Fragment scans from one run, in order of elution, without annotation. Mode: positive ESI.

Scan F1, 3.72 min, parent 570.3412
mz = np.array([184.074,104.106,570.339,469.144,341.086,410.044,478.153,263.022,330.109,538.991,147.011,480.297,192.999,325.116,151.073,158.911,166.060,552.533,567.156,118.063,192.969,507.069])
h = np.array([100.0,40.3,38.2,30.7,26.1,17.8,17.8,17.0,16.6,16.6,16.2,16.2,15.8,15.8,15.4,15.4,15.4,15.4,15.4,14.5,14.5,14.1])

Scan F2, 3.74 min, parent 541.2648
mz = np.array([507.493,347.223,365.234,329.211,293.186,248.917,348.225,498.994,454.371,498.494,481.157,517.186,311.210,133.102,269.196,183.062,450.434,86.095,400.429,508.479,406.142,469.089])
h = np.array([100.0,90.1,71.2,58.0,22.9,22.5,19.9,19.2,18.9,17.9,17.6,17.6,16.9,15.9,15.9,15.2,15.2,14.6,14.6,14.2,13.6,13.6])

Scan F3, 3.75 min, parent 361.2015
mz = np.array([361.203,183.115,258.163,343.188,163.113,242.164,214.131,133.100,303.330,265.160,212.152,215.142,284.182,81.016,320.977,231.104,299.044,302.258,157.102,209.093,244.075,301.883])
h = np.array([100.0,6.0,5.6,5.0,4.8,4.6,3.8,3.7,3.5,3.5,3.4,3.4,3.4,3.2,3.2,3.1,3.1,3.1,3.0,3.0,3.0,3.0])

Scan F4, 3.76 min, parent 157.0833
mz = np.array([157.085,134.973,98.066,138.100])
h = np.array([100.0,11.9,8.9,8.5])

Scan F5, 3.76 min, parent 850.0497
mz = np.array([808.002,850.044,319.937,380.172,523.959,675.995,584.934,216.958,263.948,212.092,322.229,175.987,158.087,236.967,469.035,707.448,192.975,202.915,847.885,248.909,391.934,583.969])
h = np.array([100.0,38.5,16.3,11.6,10.5,10.3,9.6,9.4,9.4,9.2,9.2,8.9,8.7,8.7,8.7,8.7,8.5,8.5,8.5,8.1,8.1,8.1])

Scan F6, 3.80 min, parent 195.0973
mz = np.array([138.070,119.087,135.047,171.035,167.032,154.972,98.060,136.048,98.987,89.050,122.108,114.965,177.014,178.059,154.990,160.899,153.959])
h = np.array([100.0,73.6,73.6,72.2,69.5,68.1,66.7,56.9,51.4,48.6,48.6,45.8,43.1,40.3,34.7,31.9,22.2])

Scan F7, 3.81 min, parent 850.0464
mz = np.array([808.007,809.011,545.950,450.002,794.058,431.943,173.998,462.740,563.922,393.039,302.157,807.899,157.081,264.145,278.090,220.966,227.919,80.949,175.987,430.740,488.776,201.112])
h = np.array([100.0,17.1,8.4,7.0,6.6,6.5,6.1,6.1,6.1,5.9,5.8,5.8,5.7,5.7,5.5,5.4,5.3,5.1,5.1,5.1,5.1,5.0])

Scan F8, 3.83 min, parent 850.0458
mz = np.array([808.000,850.054,808.998,788.632,314.924,153.002,436.939,451.946,650.076,539.065,782.717,248.914,608.559,383.973,216.956,794.240,249.900,727.604,229.918,242.863,711.499,232.917])
h = np.array([100.0,35.7,23.1,14.4,12.7,11.4,11.2,10.9,10.9,10.7,10.4,10.2,10.2,9.9,9.7,9.7,9.4,9.4,9.2,9.2,8.9,8.4])

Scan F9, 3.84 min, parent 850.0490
mz = np.array([808.001,850.040,808.997,227.097,414.212,646.069,369.983,652.130,329.078,829.933,201.120,342.939,256.973,306.953,274.912,433.006,603.024,823.552,215.970,343.179,725.095,832.207])
h = np.array([100.0,21.6,15.1,13.0,9.2,9.2,8.8,8.8,8.1,8.1,7.7,7.7,7.5,7.5,7.3,7.3,7.3,7.3,7.1,7.1,7.1,7.1])

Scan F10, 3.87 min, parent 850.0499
mz = np.array([807.999,809.011,850.045,675.978,265.055,433.941,523.953,543.970,710.866,299.924,251.025,672.121,369.211,193.097,307.019,317.943,324.925,115.014,321.057,283.865,367.063,210.917])
h = np.array([100.0,28.3,16.8,13.9,13.1,10.8,10.4,10.4,10.4,10.2,10.0,9.4,9.1,8.9,8.5,8.3,8.3,8.1,8.1,7.9,7.9,7.7])

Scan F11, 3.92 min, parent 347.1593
mz = np.array([347.161,216.122,215.115,329.230,133.084,202.946,132.003,223.070,205.031,327.039,191.080,192.081,231.111,161.076,345.207,239.047,267.274,201.083,233.129,222.050,217.124,133.067])
h = np.array([100.0,33.1,21.5,21.2,19.5,17.1,16.7,15.4,15.0,15.0,14.7,14.3,14.3,13.3,13.3,13.0,13.0,12.6,12.6,12.3,11.9,11.6])

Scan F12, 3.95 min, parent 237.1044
mz = np.array([194.095,237.105,192.083,111.078,232.230,190.058,95.086,170.913,205.162,83.084,113.058,101.020,152.046,195.096,135.081,204.099,169.985,218.934])
h = np.array([100.0,83.0,14.2,13.0,11.2,10.7,10.4,10.4,10.4,10.2,10.2,8.9,8.4,8.4,5.9,5.6,5.3,4.1])

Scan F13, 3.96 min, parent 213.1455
mz = np.array([213.145,189.096,181.130,199.780,145.992,110.058,165.977,196.139,175.002,121.101,113.020,129.929,131.932,177.106,190.966,153.125,137.054,168.998,123.082,154.131,195.002,168.136])
h = np.array([100.0,20.9,14.6,13.4,12.8,12.5,12.5,10.9,10.6,10.0,9.3,9.3,9.3,9.3,9.3,9.0,8.7,8.1,7.8,7.5,7.5,7.2])

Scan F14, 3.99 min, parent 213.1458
mz = np.array([213.147,172.955,149.936,84.961,102.971,128.048,169.121,163.144,123.080,115.076,211.135,147.963,188.923,191.038,159.967,125.988,143.997,195.136,131.926,143.976,210.754,179.139])
h = np.array([100.0,12.8,8.8,8.6,8.0,7.8,7.4,6.7,6.6,6.2,6.2,5.9,5.9,5.5,5.2,5.0,4.8,4.8,3.8,3.8,3.8,2.1])

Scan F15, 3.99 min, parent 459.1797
mz = np.array([142.938,159.117,459.186,339.231,247.131,255.215,229.076,299.057,286.962,198.921,205.016,222.078,277.168,147.114,146.939,173.082,287.204,416.091,299.235,340.220,397.109,209.112])
h = np.array([100.0,11.6,10.1,9.2,8.9,8.9,7.8,7.8,7.6,7.4,7.4,6.7,6.7,6.5,6.1,6.1,6.1,6.1,6.0,6.0,6.0,5.6])

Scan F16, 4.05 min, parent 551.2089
mz = np.array([375.176,454.291,376.177,527.005,123.082,115.957,184.072,534.337,295.273,438.853,453.090,380.237,452.278,337.113,373.095,492.154,191.003,236.959,133.968,458.999,197.089,329.812])
h = np.array([100.0,42.7,39.3,33.3,25.1,24.7,22.9,19.8,19.5,18.0,18.0,17.6,17.6,16.9,16.1,15.4,15.0,14.6,14.2,14.2,13.9,13.5])

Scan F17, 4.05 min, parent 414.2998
mz = np.array([414.302,339.265,321.260,225.040,145.032,158.083,175.031,179.139,168.072,131.083,249.152,339.048,205.201,251.078,269.121,177.120,191.031,201.166,203.038,252.898,353.183,252.175])
h = np.array([100.0,26.5,24.8,21.2,18.1,16.8,16.8,16.8,16.4,15.9,15.9,15.5,15.0,15.0,14.6,14.2,14.2,14.2,14.2,14.2,14.2,13.7])

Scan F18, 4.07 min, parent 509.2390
mz = np.array([333.203,339.215,361.144,294.120,375.957,131.000,154.997,180.072,195.118,85.030,299.242,334.203,486.737,470.232,432.043,451.144,179.976,317.256,140.916,393.231,341.134,139.008])
h = np.array([100.0,27.9,22.9,22.1,22.1,19.4,18.6,18.2,18.2,17.8,17.8,17.4,17.4,17.1,16.7,16.7,16.3,16.3,15.9,15.5,15.1,13.2])

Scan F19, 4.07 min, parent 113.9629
mz = np.array([113.964,85.028,90.939])
h = np.array([100.0,11.3,7.1])

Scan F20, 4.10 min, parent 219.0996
mz = np.array([219.101,146.069,177.012,204.933,116.974,206.056,187.080,154.134,84.053,161.997,194.892,145.065,190.077,167.006,123.037,199.200,165.092,174.986,149.010,123.116])
h = np.array([100.0,8.1,7.7,6.9,6.2,6.2,6.0,5.8,5.6,5.4,5.4,5.2,5.0,4.8,4.6,4.6,4.2,4.2,3.8,2.4])

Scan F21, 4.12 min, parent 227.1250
mz = np.array([227.126,84.959,209.125,209.082,184.966,195.084,139.072,167.975,190.951,140.146,150.976,181.087,210.901,204.022,181.038,77.034,184.017])
h = np.array([100.0,13.6,10.4,9.2,8.9,8.9,8.7,8.7,8.7,8.4,7.9,7.9,7.4,7.2,6.9,6.2,6.2])

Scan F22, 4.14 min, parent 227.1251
mz = np.array([227.125,113.965,140.996,161.050,187.150,139.072,146.057,185.012,211.164,209.149,185.095,184.964,123.081,208.990,161.128,179.977,145.103,184.079,201.061,203.058,223.080,187.087])
h = np.array([100.0,12.2,10.4,9.5,8.5,8.3,8.3,8.1,7.1,7.0,6.8,6.6,6.4,6.4,6.2,6.2,6.0,6.0,5.8,5.2,5.0,4.8])

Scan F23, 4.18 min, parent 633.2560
mz = np.array([345.141,633.259,271.109,226.110,184.071,346.145,459.316,270.122,255.113,284.127,229.102,213.105,347.137,314.096,512.233,403.471,446.289,81.035,255.208,631.280,450.191,211.097])
h = np.array([100.0,61.7,47.3,32.9,30.9,25.5,24.3,23.5,23.0,21.0,20.6,20.2,20.2,19.8,19.8,19.3,19.3,18.5,18.5,18.5,18.1,17.7])

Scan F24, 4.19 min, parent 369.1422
mz = np.array([337.116,369.143,367.212,189.124,367.170,252.096,289.946,326.077,297.037,170.981,195.088,209.040,277.218,352.229,338.115,367.245,276.948,280.093,93.068,313.093,161.136,297.175])
h = np.array([100.0,53.0,15.3,9.9,9.1,7.4,7.4,7.2,6.7,6.4,6.1,6.1,6.0,5.7,5.5,5.5,5.4,5.3,5.0,5.0,4.8,4.8])

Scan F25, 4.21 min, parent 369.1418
mz = np.array([337.112,367.171,338.124,337.064,349.203,367.204,123.041,215.061,158.016,208.946,139.075,110.974,310.079,311.148,285.007,170.083,177.087,216.121,95.085,251.127,320.101,180.933])
h = np.array([100.0,39.7,36.5,27.8,21.8,21.4,18.3,18.3,17.1,17.1,15.9,15.1,14.3,14.3,13.9,13.5,13.5,13.5,13.1,13.1,13.1,12.7])

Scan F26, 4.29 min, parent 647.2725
mz = np.array([554.249,313.117,253.100,554.202,616.251,526.862,603.043,256.213,392.938,140.918,300.134,572.239,611.197,241.126,198.042,329.160,87.865,452.889,255.112,557.179,283.114,538.167])
h = np.array([100.0,44.3,28.2,27.1,22.0,18.8,18.8,18.4,18.4,18.0,17.7,17.3,17.3,16.9,16.5,16.5,16.1,16.1,15.7,15.7,15.3,15.3])

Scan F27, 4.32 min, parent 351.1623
mz = np.array([253.194,351.163,145.102,157.101,182.109,197.133,254.198,171.116,235.174,198.135,121.102,151.109,203.046,85.026,107.047,219.102,105.068,225.164,183.115,349.203,225.031,155.083])
h = np.array([100.0,50.5,17.7,17.5,11.8,10.8,10.2,9.4,8.2,6.7,6.0,6.0,6.0,5.7,5.5,5.5,5.2,5.2,5.0,4.9,4.7,4.6])

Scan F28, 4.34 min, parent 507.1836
mz = np.array([443.137,425.129,343.132,113.963,464.116,484.173,211.931,328.174,465.110,361.156,459.111,441.103,154.930,136.917,331.186,423.094,467.153,330.135,444.099,409.110,362.120,344.139])
h = np.array([100.0,43.1,29.6,21.0,20.2,20.2,18.6,17.6,17.1,16.4,16.1,15.9,15.4,13.7,12.8,12.8,12.8,12.5,12.3,12.0,11.8,11.6])

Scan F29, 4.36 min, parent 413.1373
mz = np.array([142.937,254.199,353.151,352.160,144.934,213.167,394.252,411.219,272.207,297.124,253.188,171.116,343.195,199.150,128.073,323.178,155.073,265.101,271.317])
h = np.array([100.0,12.4,10.2,10.1,8.8,8.7,7.4,6.6,6.5,6.5,6.1,5.3,5.0,4.8,4.6,4.3,4.2,4.1,4.1])

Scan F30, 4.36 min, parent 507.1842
mz = np.array([443.142,234.945,343.138,505.206,443.105,325.123,232.978,89.059,254.201,329.172,459.119,213.971,173.121,229.939,172.942,425.138,444.150,484.170,163.035,331.131,114.957,123.008])
h = np.array([100.0,43.2,42.0,37.4,28.8,23.7,22.6,21.8,21.8,21.4,21.4,19.8,18.3,18.3,17.5,17.5,17.1,16.7,16.3,16.3,16.0,16.0])

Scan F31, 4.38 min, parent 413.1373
mz = np.array([142.938,254.198,89.058,213.173,143.084,253.192,272.211,198.133,157.099,379.883,144.933,215.053,119.091,149.131,169.101,113.056,147.118,353.153,411.234,115.073,158.826,170.099])
h = np.array([100.0,25.3,17.1,16.3,15.6,15.4,13.0,12.7,10.3,10.3,9.9,9.9,9.7,9.7,9.4,9.0,8.8,8.6,8.3,7.9,7.9,7.9])

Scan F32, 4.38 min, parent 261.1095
mz = np.array([261.111,246.070,203.099,180.950,191.983,223.046,178.968,98.974,201.081,255.169,151.033,245.045,174.073,259.171,192.774])
h = np.array([100.0,14.6,12.9,12.3,12.3,12.0,11.3,8.7,7.8,7.8,7.4,7.4,6.1,6.1,4.5])

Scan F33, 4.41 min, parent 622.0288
mz = np.array([622.029,448.302,449.312,309.256,355.262,540.007,393.970,201.164,290.928,269.934,247.931,477.992,356.263,185.952,351.963,159.115,430.302,165.938,541.008,571.444,267.939,272.935])
h = np.array([100.0,34.1,11.8,9.4,7.8,7.5,5.9,5.0,4.9,4.6,3.8,3.8,3.8,3.7,3.5,3.3,3.1,3.0,2.6,2.6,2.6,2.6])

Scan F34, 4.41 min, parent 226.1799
mz = np.array([226.178,208.168,198.186,121.053,207.086,134.067,95.086,125.016,185.021,209.152,160.987,209.112,155.992,181.175,199.186,123.117,181.142,114.959,121.099,180.066,163.108,222.961])
h = np.array([100.0,14.4,12.9,9.7,9.5,9.0,8.8,8.6,8.6,8.3,7.9,7.9,7.7,7.7,7.7,7.4,7.4,7.2,7.2,7.2,7.0,7.0])

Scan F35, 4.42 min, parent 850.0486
mz = np.array([807.998,292.854,850.044,809.012,359.955,675.987,299.153,439.534,760.253,462.139,645.132,355.119,411.962,407.026,104.104,422.016,684.527,253.198,315.189,460.249,626.149,248.906])
h = np.array([100.0,28.1,27.9,25.4,15.1,12.9,10.5,10.5,10.1,9.6,9.6,9.4,9.4,9.0,8.1,8.1,8.1,7.9,7.9,7.9,7.9,7.5])

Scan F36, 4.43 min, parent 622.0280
mz = np.array([622.031,448.306,449.313,355.257,309.260,430.297,331.948,310.262,290.924,373.275,337.253,163.147,351.965,426.262,477.984,393.976,415.974,558.019,309.949,291.935,374.283,229.927])
h = np.array([100.0,48.5,8.9,5.9,5.3,5.0,4.9,4.8,4.5,4.4,4.4,4.2,4.1,3.8,3.4,3.1,3.0,3.0,2.9,2.7,2.7,2.7])

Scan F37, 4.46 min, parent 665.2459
mz = np.array([315.136,333.108,188.071,316.140,291.097,315.098,443.160,160.073,461.153,316.103,396.250,629.219,148.074,233.094,297.084,529.205,407.137,423.242,314.971,162.052,280.098,561.623])
h = np.array([100.0,96.4,81.2,47.5,42.6,36.3,31.4,28.2,24.2,22.9,22.0,21.1,20.2,19.7,19.7,19.7,18.8,18.4,17.9,17.5,17.5,17.0])

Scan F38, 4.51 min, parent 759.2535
mz = np.array([519.156,537.164,271.085,253.073,235.063,315.076,520.166,476.162,538.170,163.041,285.065,297.066,272.085,279.052,475.169,431.168,755.444,324.127,236.067,629.361,119.049,539.181])
h = np.array([100.0,51.1,45.2,43.4,42.5,23.6,14.3,12.7,12.7,12.0,11.1,10.7,10.5,8.7,8.7,5.5,5.4,4.9,4.7,4.5,4.4,4.4])

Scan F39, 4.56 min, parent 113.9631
mz = np.array([113.962,90.944])
h = np.array([100.0,5.9])

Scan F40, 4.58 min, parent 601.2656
mz = np.array([299.137,184.073,582.320,104.105,564.302,300.143,185.077,196.098,599.271,257.128,367.122,221.133,190.171,209.063,340.154,110.105,287.124,446.971,467.144,572.972,583.730,422.903])
h = np.array([100.0,86.8,60.3,44.6,27.7,19.7,18.1,17.7,17.3,16.5,16.5,16.1,15.7,15.3,15.3,14.9,14.9,14.9,14.9,14.9,14.9,14.5])

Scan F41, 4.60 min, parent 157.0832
mz = np.array([157.084,151.909,106.991,110.099,116.973,115.057,98.984,139.047,117.071,121.097])
h = np.array([100.0,12.4,10.6,10.2,9.9,9.3,6.8,6.5,6.2,4.0])

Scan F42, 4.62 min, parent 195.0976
mz = np.array([135.041,121.064,171.067,87.045,130.988,135.098,120.089,150.087,162.086,174.939,138.062])
h = np.array([100.0,54.9,44.0,42.9,42.9,41.8,40.7,37.4,36.3,30.8,27.5])

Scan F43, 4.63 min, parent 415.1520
mz = np.array([142.939,415.153,354.187,256.216,199.147,144.934,274.220,121.099,147.117,215.188,275.235,119.092,189.166,356.170,173.134,225.102,187.150,353.176,228.183,131.085,219.976,159.115])
h = np.array([100.0,38.4,17.0,16.1,16.0,15.1,15.1,13.8,13.1,10.9,9.0,8.7,8.3,8.0,7.8,7.1,7.0,7.0,6.5,5.7,5.5,5.4])

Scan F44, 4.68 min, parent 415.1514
mz = np.array([142.936,255.208,89.064,147.077,274.242,354.179,131.084,80.949,184.988,132.087,327.080,397.303,367.269,372.142,120.087,133.104,184.125,237.144,137.134,145.092,151.012,186.078])
h = np.array([100.0,19.3,18.7,17.1,16.2,15.6,14.4,14.1,13.5,13.1,12.5,11.9,11.3,11.3,11.0,10.4,10.4,10.4,10.1,10.1,10.1,10.1])

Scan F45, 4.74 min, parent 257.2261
mz = np.array([257.229,161.131,119.080,95.082,252.278,133.104,237.055,202.162,214.971,87.991,201.170,122.104,135.118,221.150,175.147,163.139,203.093,186.984,200.988,255.214,144.090])
h = np.array([100.0,22.7,18.2,16.8,16.8,13.6,13.6,13.3,12.9,11.9,11.9,11.5,11.2,11.2,10.8,9.4,8.4,7.7,6.3,5.6,4.9])

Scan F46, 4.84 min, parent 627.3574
mz = np.array([414.299,432.311,321.252,339.267,450.332,239.178,590.326,433.317,175.147,125.097,255.208,396.292,416.300,340.266,246.973,415.293,399.323,203.145,254.202,593.385,381.318,453.344])
h = np.array([100.0,44.6,17.7,13.2,13.0,12.8,12.4,11.8,10.9,10.6,10.6,10.6,10.6,10.3,9.8,8.7,8.6,7.9,7.7,7.7,7.5,6.8])

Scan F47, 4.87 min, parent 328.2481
mz = np.array([328.249,85.027,211.045,81.036,135.119,270.181,133.066,261.165,226.046,251.191,125.092,275.043,253.162,265.176,136.967,139.109,169.070,170.066,262.097,228.786,269.178,326.012])
h = np.array([100.0,35.6,17.5,15.7,14.3,13.1,12.5,11.1,10.5,10.5,10.2,10.2,9.0,8.7,8.5,8.5,8.5,7.9,7.9,7.6,7.6,7.6])

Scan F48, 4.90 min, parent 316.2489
mz = np.array([316.249,85.028,257.170,212.094,296.142,201.053,223.062,180.083,197.101,293.874,255.122,258.175,143.048,173.034,251.883,280.190,245.806,214.763])
h = np.array([100.0,23.9,10.2,7.0,6.7,5.8,5.6,5.3,5.1,5.1,4.9,4.9,4.6,4.2,3.3,3.2,2.1,1.9])

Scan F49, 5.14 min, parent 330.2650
mz = np.array([330.265,271.188,85.028,273.963,86.032,98.982,272.193,279.175,85.102,269.067,201.055,95.005,265.069,199.136,265.098,286.120,189.116,187.156,237.102,259.087,295.219,150.023])
h = np.array([100.0,30.0,26.7,6.9,5.9,5.7,5.7,5.7,5.1,4.6,4.5,4.3,4.2,4.0,4.0,3.9,3.8,3.6,3.6,3.6,3.4,3.2])

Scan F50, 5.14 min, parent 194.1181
mz = np.array([194.115,138.066,152.968,135.004,135.040,97.991,177.120,85.066,169.952,99.077,136.045,133.054])
h = np.array([100.0,36.5,19.6,17.8,17.8,16.0,14.2,13.8,10.7,9.8,9.3,7.6])

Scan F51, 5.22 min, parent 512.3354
mz = np.array([512.337,184.072,104.106,185.075,124.999,105.109,337.240,289.126,277.139,123.116,207.035,350.141,361.064,285.263,290.140])
h = np.array([100.0,88.0,30.7,9.3,8.5,6.7,6.3,4.8,4.0,3.8,3.8,3.8,3.8,3.7,3.7])

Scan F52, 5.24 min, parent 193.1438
mz = np.array([83.073,82.064,138.129,179.052,178.006,84.079,127.035,101.032,132.004,149.019,181.056,175.037,139.128,153.034,139.016,150.932,135.044,146.024,136.114,138.063,150.009,169.999])
h = np.array([100.0,44.8,28.7,21.3,20.0,17.0,17.0,16.5,15.6,15.6,15.6,15.2,14.8,14.3,13.9,13.9,13.5,13.5,12.2,11.3,11.3,8.7])

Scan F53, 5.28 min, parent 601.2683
mz = np.array([299.138,303.133,184.070,584.354,271.143,601.264,300.150,245.039,387.316,540.190,564.302,301.156,264.911,175.050,341.026,566.340,193.059,256.120,227.055,132.890,370.189,443.217])
h = np.array([100.0,25.7,22.8,20.4,19.0,19.0,12.7,10.9,10.5,10.3,10.3,10.1,9.9,8.9,8.9,8.7,8.3,8.3,8.1,7.5,7.5,7.5])

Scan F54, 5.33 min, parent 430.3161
mz = np.array([430.319,251.125,287.219,331.215,157.119,245.075,163.108,218.147,329.199,362.161,313.197,318.955,304.904,352.190,371.245,125.089,169.118,392.134,409.290,297.177,410.183,223.205])
h = np.array([100.0,17.9,17.6,16.6,15.6,15.0,13.4,13.0,13.0,12.7,12.1,12.1,11.7,11.7,11.7,11.4,11.1,11.1,11.1,10.7,10.7,10.1])

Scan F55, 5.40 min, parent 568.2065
mz = np.array([357.277,358.285,374.165,257.108,375.172,533.310,130.065,275.195,159.026,375.292,339.275,229.188,141.019,147.117,177.128,243.091,193.124])
h = np.array([100.0,35.2,29.5,25.6,16.7,15.0,9.3,9.0,7.6,6.6,5.2,5.1,5.0,5.0,4.5,4.4,4.0])

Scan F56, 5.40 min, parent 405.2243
mz = np.array([405.225,403.206,339.221,149.028,214.917,214.047,385.067,93.068,170.944,208.040,226.016,325.144,397.037,215.078,207.161,217.163,209.189,221.114,249.107,227.095,177.094,273.044])
h = np.array([100.0,19.6,17.3,16.8,15.3,11.1,11.1,10.2,10.2,10.2,10.2,10.2,9.9,8.8,8.5,8.5,8.2,8.0,8.0,7.7,7.4,7.4])

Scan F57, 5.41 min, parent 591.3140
mz = np.array([591.319,415.273,433.289,199.025,454.260,217.028,451.717,552.235,451.034,574.220,205.150,418.060,525.354,416.284,570.246,213.151,264.152,401.345,131.083,190.954,574.367,395.226])
h = np.array([100.0,31.8,20.0,17.7,11.3,8.6,8.2,8.2,8.1,7.7,7.6,7.4,7.4,7.2,7.2,7.1,7.1,7.1,6.9,6.9,6.9,6.7])

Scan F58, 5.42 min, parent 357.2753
mz = np.array([355.220,147.120,99.042,161.127,257.100,135.093,145.103,85.030,251.125,292.988,204.089,209.161,287.196,337.367,173.128,183.118,355.256,135.114,246.900,117.071,215.098,241.177])
h = np.array([100.0,62.1,56.5,46.0,40.3,37.9,35.5,31.5,30.7,29.9,27.4,27.4,27.4,27.4,26.6,25.8,25.0,22.6,22.6,21.8,21.8,21.8])

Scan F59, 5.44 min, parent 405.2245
mz = np.array([405.224,109.071,211.061,227.143,147.081,205.083,372.655,403.242,239.094,287.266,291.150,306.124,173.132,327.227,240.090,231.917,331.088,223.094,149.010,363.187,333.198,328.144])
h = np.array([100.0,14.2,13.4,12.1,11.1,10.8,10.3,10.0,9.2,9.2,9.2,8.9,8.7,8.7,8.4,8.2,8.2,7.9,7.6,7.6,7.4,6.8])

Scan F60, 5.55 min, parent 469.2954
mz = np.array([414.304,415.305,432.312,452.247,201.161,133.105,454.289,297.256,408.256,433.311,175.040,257.193,189.159,426.263,180.065,421.719,443.278,453.258,229.196,450.325,213.143,413.301])
h = np.array([100.0,41.4,32.0,22.1,19.1,17.8,15.4,15.0,15.0,13.5,12.0,11.8,11.6,10.9,10.7,10.7,10.1,10.1,9.7,9.7,9.6,9.6])

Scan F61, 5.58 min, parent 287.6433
mz = np.array([184.073,279.143,240.098,180.958,154.940,85.103,280.145,162.944,238.080,168.043,159.114,160.996,267.866,243.133,151.009,246.986,159.994,245.150,153.993,237.985,247.098,104.102])
h = np.array([100.0,27.5,21.1,17.2,15.2,13.9,13.9,12.9,12.9,12.1,11.8,11.3,10.8,10.5,10.0,10.0,9.8,9.8,9.5,9.5,9.5,9.3])

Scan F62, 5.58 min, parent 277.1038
mz = np.array([277.104,275.273,184.074,131.054,147.946,258.095,111.110,162.944,112.989,136.929,210.968,240.094,98.975,135.118,130.994,91.054,125.094,240.011,137.095])
h = np.array([100.0,16.6,15.2,10.9,10.4,9.5,8.3,7.6,7.3,7.3,6.9,6.6,6.4,6.4,5.0,4.5,4.3,3.6,3.1])

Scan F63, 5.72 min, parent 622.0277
mz = np.array([622.028,539.999,475.995,229.926,316.943,455.998,232.921,413.977,274.931,477.981,457.989,267.939,336.188,615.026,415.971,534.128,221.934,243.981,461.248,181.074,269.939,393.982])
h = np.array([100.0,12.8,12.7,6.3,5.4,5.2,4.6,4.6,4.4,4.4,3.9,3.9,3.9,3.9,3.8,3.7,3.5,3.5,3.5,3.5,3.5,3.5])

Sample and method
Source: Homo sapiens
Instrument: maXis 4G
Preparation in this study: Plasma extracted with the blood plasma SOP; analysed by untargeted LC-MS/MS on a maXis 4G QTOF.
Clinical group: liver cirrhosis
Material: blood plasma
Study: Nobel twin study blood plasma
Keywords: blood, serum, twins, NAFLD, Cirrhosis
